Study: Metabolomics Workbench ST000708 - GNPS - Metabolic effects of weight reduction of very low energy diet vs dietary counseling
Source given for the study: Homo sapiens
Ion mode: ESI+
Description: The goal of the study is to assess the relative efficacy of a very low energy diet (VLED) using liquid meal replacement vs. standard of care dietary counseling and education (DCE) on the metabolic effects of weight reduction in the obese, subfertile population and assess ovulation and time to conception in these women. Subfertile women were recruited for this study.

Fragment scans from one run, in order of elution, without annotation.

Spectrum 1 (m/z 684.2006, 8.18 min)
mass|Rel. Int.
73.0488|8
147.0652|18
207.0319|32
221.0839|56
266.9984|28
281.0511|36
295.1035|14
324.9870|10
341.0171|216
355.0697|130
400.9831|26
429.0877|319
445.1178|9
475.0031|8
489.0551|11
682.0266|8
684.2009|999

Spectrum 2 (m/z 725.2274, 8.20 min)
mass|Rel. Int.
59.0627|144
335.1264|137
413.2692|105
553.4540|10
560.8677|13
665.0512|7
665.1804|84
665.4555|70
706.9263|22
725.2241|999

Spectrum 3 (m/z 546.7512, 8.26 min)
mass|Rel. Int.
88.1109|196
220.1062|77
276.1684|260
486.8521|460
529.4350|999
529.4609|719
529.5010|479

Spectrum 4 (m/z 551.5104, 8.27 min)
mass|Rel. Int.
57.0743|14
107.0486|127
108.0520|128
108.0910|13
109.0568|12
121.0632|23
122.0781|14
147.0797|15
149.0597|129
150.0639|193
151.0668|112
152.0751|16
163.1138|16
164.1128|30
167.0688|69
168.0713|106
169.0734|94
207.1257|34
220.1761|47
419.3547|26
420.3569|98
421.3586|361
422.3594|497
422.4031|20
476.4183|56
477.4150|223
478.4213|599
491.2657|14
491.4596|28
534.4787|118
534.5005|15
551.5098|999

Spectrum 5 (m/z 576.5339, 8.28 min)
mass|Rel. Int.
88.1109|7
102.1277|22
121.0704|6
131.0699|6
133.0860|42
165.0875|6
191.1076|12
277.2081|35
447.2457|13
559.3829|159
559.4174|9
576.5319|999

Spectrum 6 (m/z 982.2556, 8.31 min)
mass|Rel. Int.
207.0299|5
223.0632|10
266.9984|26
281.0501|50
297.0810|14
341.0183|55
355.0677|192
371.0976|222
415.0373|8
429.0875|92
445.1191|131
503.1049|22
519.1392|30
593.1546|7
979.1127|5
982.2538|999

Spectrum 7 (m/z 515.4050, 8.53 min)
mass|Rel. Int.
55.0187|18
88.1140|34
89.0000|23
89.0091|10
89.1220|15
99.1153|12
115.0226|44
143.0154|281
161.0278|21
167.9925|16
329.2164|453
347.2115|45
413.2614|41
414.2689|132
414.2846|37
437.2154|64
455.0617|26
455.1502|61
455.2213|61
498.4451|27
515.4114|999

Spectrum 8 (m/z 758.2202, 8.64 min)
mass|Rel. Int.
147.0652|26
207.0316|22
221.0832|51
266.9984|12
281.0508|223
295.1026|12
326.9653|22
341.0177|108
355.0690|76
369.1217|6
400.9837|6
415.0355|74
429.0880|123
475.0030|7
503.1065|178
741.1930|8
755.8032|10
758.2195|999

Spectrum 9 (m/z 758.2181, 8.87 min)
mass|Rel. Int.
147.0653|20
207.0331|16
221.0838|35
266.9967|9
281.0498|159
295.0970|7
326.9648|17
341.0174|75
355.0679|52
400.9832|6
415.0345|50
429.0883|76
474.9998|6
503.1048|103
563.0603|6
741.1816|6
755.7988|5
758.2195|999

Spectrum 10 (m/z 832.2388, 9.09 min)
mass|Rel. Int.
147.0652|13
207.0315|15
221.0836|58
266.9981|24
281.0509|109
295.1018|12
326.9650|9
341.0179|41
355.0697|309
400.9845|13
415.0365|39
429.0882|57
489.0538|10
503.1051|57
577.1231|26
815.2124|16
829.5852|8
832.2373|999

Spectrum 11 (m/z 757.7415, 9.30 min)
mass|Rel. Int.
55.0569|6
83.0866|14
100.1125|256
337.2398|90
338.2437|65
397.2911|11
398.2968|12
416.3109|6
637.5345|7
696.5767|10
697.5873|229
757.7401|999

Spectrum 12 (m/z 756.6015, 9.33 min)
mass|Rel. Int.
100.1120|8
337.2405|216
360.3475|7
397.2970|22
398.3050|9
416.3090|12
636.5400|13
696.5857|338
756.6023|999

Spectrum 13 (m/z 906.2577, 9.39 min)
mass|Rel. Int.
147.0652|9
207.0319|16
221.0841|44
266.9991|12
281.0507|53
295.1024|16
341.0179|69
355.0699|149
369.1227|7
400.9838|9
415.0356|14
429.0881|223
489.0540|8
503.1072|22
577.1254|8
651.1444|8
889.2313|18
903.3628|7
906.2571|999

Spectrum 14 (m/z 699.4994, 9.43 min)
mass|Rel. Int.
120.9630|6
253.2595|6
429.2396|6
447.2483|8
579.5352|187
579.5709|9
601.5167|242
601.5665|8
697.2775|7
699.4911|999

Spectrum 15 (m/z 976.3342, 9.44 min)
mass|Rel. Int.
88.1127|175
913.3761|19
916.2064|9
941.6204|9
976.3369|999

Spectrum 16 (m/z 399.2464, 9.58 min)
mass|Rel. Int.
180.9768|43
199.0725|122
256.9630|345
279.0550|39
299.1626|169
338.9679|999
381.3213|92
399.2490|660

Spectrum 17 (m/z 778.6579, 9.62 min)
mass|Rel. Int.
193.0152|31
221.0476|195
237.0423|31
461.2908|64
473.3274|298
489.3268|26
713.5758|32
725.6081|113
731.5790|31
743.6188|999
760.6443|37
761.6334|88
778.6567|761

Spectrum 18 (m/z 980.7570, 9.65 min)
mass|Rel. Int.
291.2315|78
347.2578|21
655.4915|110
963.7252|999
980.7496|261

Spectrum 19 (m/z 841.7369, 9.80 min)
mass|Rel. Int.
207.0311|34
221.0821|12
223.0633|88
266.9948|126
267.9985|37
281.0482|221
282.0524|66
297.0832|97
298.0894|19
341.0177|158
342.0172|65
355.0672|485
356.0692|132
371.0984|348
372.1021|111
415.0404|17
429.0861|174
430.0855|46
445.1211|168
446.1140|44
446.1242|12
451.3618|24
503.1063|44
737.4368|57
763.5017|85
764.5090|341
776.5262|90
776.5551|172
781.4645|35
781.4981|63
794.5539|284
841.7460|999

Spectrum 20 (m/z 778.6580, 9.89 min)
mass|Rel. Int.
193.0159|41
221.0471|186
237.0437|26
461.2906|59
473.3284|287
489.3250|24
713.5741|32
725.6102|105
731.5776|21
743.6170|999
760.6407|29
761.6306|96
778.6588|716

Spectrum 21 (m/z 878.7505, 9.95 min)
mass|Rel. Int.
207.0352|96
221.0822|35
266.9978|99
281.0509|184
282.0482|53
297.0728|54
297.0894|64
341.0100|163
355.0683|295
356.0728|104
356.0846|48
371.0963|268
372.1080|45
416.0352|72
429.0864|211
445.1206|194
446.1205|58
503.1052|79
579.5309|71
589.4788|38
605.5419|87
737.7458|32
774.7267|44
801.6669|44
818.4825|45
818.5498|62
818.5775|34
818.6784|78
819.2055|45
827.6517|147
843.6835|120
843.7473|46
860.7073|34
860.8647|34
861.6993|58
878.7593|999

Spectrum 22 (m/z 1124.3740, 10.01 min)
mass|Rel. Int.
88.1127|270
1001.8470|25
1057.7906|52
1088.8191|79
1094.2073|105
1124.3856|999

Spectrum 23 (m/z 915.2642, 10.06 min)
mass|Rel. Int.
207.0320|56
221.0847|27
223.0630|83
266.9987|150
281.0507|296
297.0817|100
341.0159|259
355.0702|799
356.0679|65
371.1011|711
372.1028|63
415.0289|33
429.0885|334
430.0947|19
445.1186|352
446.1324|26
503.1068|77
519.1375|46
915.2616|999

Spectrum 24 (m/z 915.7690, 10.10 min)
mass|Rel. Int.
207.0337|10
221.0858|14
223.0640|11
266.9935|31
281.0492|76
282.0435|36
297.0866|29
341.0128|58
342.0165|9
355.0696|240
356.0743|68
371.0964|166
372.1009|42
429.0849|60
430.0939|35
445.0987|10
445.1224|89
446.1170|15
915.7695|999

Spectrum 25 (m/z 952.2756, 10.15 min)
mass|Rel. Int.
147.0648|23
207.0316|52
221.0824|42
223.0626|94
266.9978|145
281.0501|311
295.1065|19
297.0809|97
341.0164|293
342.0188|20
355.0694|881
356.0686|62
371.0998|761
372.1005|65
415.0359|42
429.0875|413
430.0898|38
445.1187|393
446.1235|34
503.1046|120
519.1329|52
621.2937|26
845.5495|60
952.2709|999

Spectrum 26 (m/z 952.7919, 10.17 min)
mass|Rel. Int.
207.0321|72
221.0852|29
223.0620|109
267.0002|149
267.9961|38
281.0508|324
282.0501|77
295.1053|31
297.0804|109
324.9935|28
341.0163|349
342.0133|85
355.0691|999
356.0694|235
357.0682|32
371.1004|823
372.1021|162
373.0930|34
415.0386|47
429.0893|461
430.0865|153
445.1184|398
446.1170|127
447.1099|27
503.1122|52
519.1322|82
593.2514|80
621.2869|67
621.3123|45
845.5007|29
845.5428|355
863.5378|27
875.5905|97
887.6237|52
893.0681|28
935.7432|42

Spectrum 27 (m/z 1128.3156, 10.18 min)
mass|Rel. Int.
147.0651|5
207.0312|9
221.0830|35
266.9985|6
281.0508|44
295.1023|16
341.0165|27
355.0690|114
369.1215|12
415.0352|12
429.0872|123
503.1061|43
577.1240|13
651.1437|7
1111.2784|41
1124.7115|8
1128.3099|999

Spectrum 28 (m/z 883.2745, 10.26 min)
mass|Rel. Int.
577.8109|15
578.8154|188
579.8214|182
580.8291|119
581.8326|51
582.8415|8
609.8673|12
610.8713|101
611.8762|92
612.8862|56
613.8897|22
883.2739|999

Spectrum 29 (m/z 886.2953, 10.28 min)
mass|Rel. Int.
580.8251|38
581.8305|533
582.8397|43
612.8888|23
613.8919|239
614.8914|20
886.2939|999

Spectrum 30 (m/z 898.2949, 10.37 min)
mass|Rel. Int.
592.8307|14
593.8369|151
594.8428|167
595.8490|131
596.8560|85
597.8607|35
598.8629|5
599.5166|5
601.5195|9
608.8584|8
609.8657|96
610.8719|95
611.8755|67
612.8860|34
613.8914|9
898.2952|999

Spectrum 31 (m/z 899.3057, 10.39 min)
mass|Rel. Int.
593.8398|27
594.8456|195
595.8484|221
596.8557|143
597.8659|55
598.8723|7
601.5225|12
609.8603|6
610.8719|112
611.8781|120
612.8836|61
613.8883|25
899.3035|999

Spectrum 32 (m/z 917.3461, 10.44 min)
mass|Rel. Int.
610.9321|24
611.8776|194
612.8827|879
613.8892|687
614.8945|136
914.4153|35
917.3412|999

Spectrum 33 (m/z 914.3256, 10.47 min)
mass|Rel. Int.
608.8580|60
609.8645|498
610.8713|548
611.8771|441
612.8834|272
613.8892|125
614.8871|23
911.4057|16
914.3229|999

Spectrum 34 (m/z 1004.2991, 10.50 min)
mass|Rel. Int.
102.1283|27
919.2812|96
922.2974|999
1004.2996|609

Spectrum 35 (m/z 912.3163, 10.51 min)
mass|Rel. Int.
606.8472|17
607.8544|191
608.8583|211
609.8657|202
610.8702|155
611.8785|109
612.8849|64
613.8916|22
912.3148|999

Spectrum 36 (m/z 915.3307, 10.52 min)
mass|Rel. Int.
609.8655|42
610.8724|376
611.8787|398
612.8848|256
613.8904|102
614.8954|13
912.4048|9
915.3318|999

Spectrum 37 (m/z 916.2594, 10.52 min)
mass|Rel. Int.
610.8693|111
611.8782|999
612.8848|915
613.8898|370
614.8920|43

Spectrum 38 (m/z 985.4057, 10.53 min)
mass|Rel. Int.
88.1128|127
804.2662|17
919.2883|18
985.4144|999

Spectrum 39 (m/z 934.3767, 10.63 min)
mass|Rel. Int.
612.8862|20
613.8917|212
614.8941|20
628.9117|42
629.9172|458
630.9222|39
934.3777|999

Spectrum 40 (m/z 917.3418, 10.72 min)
mass|Rel. Int.
611.8637|21
611.8875|18
612.7330|13
612.8846|523
613.8894|277
614.8954|25
822.4773|11
827.6371|21
857.7114|18
882.5812|13
899.7603|16
917.3445|999
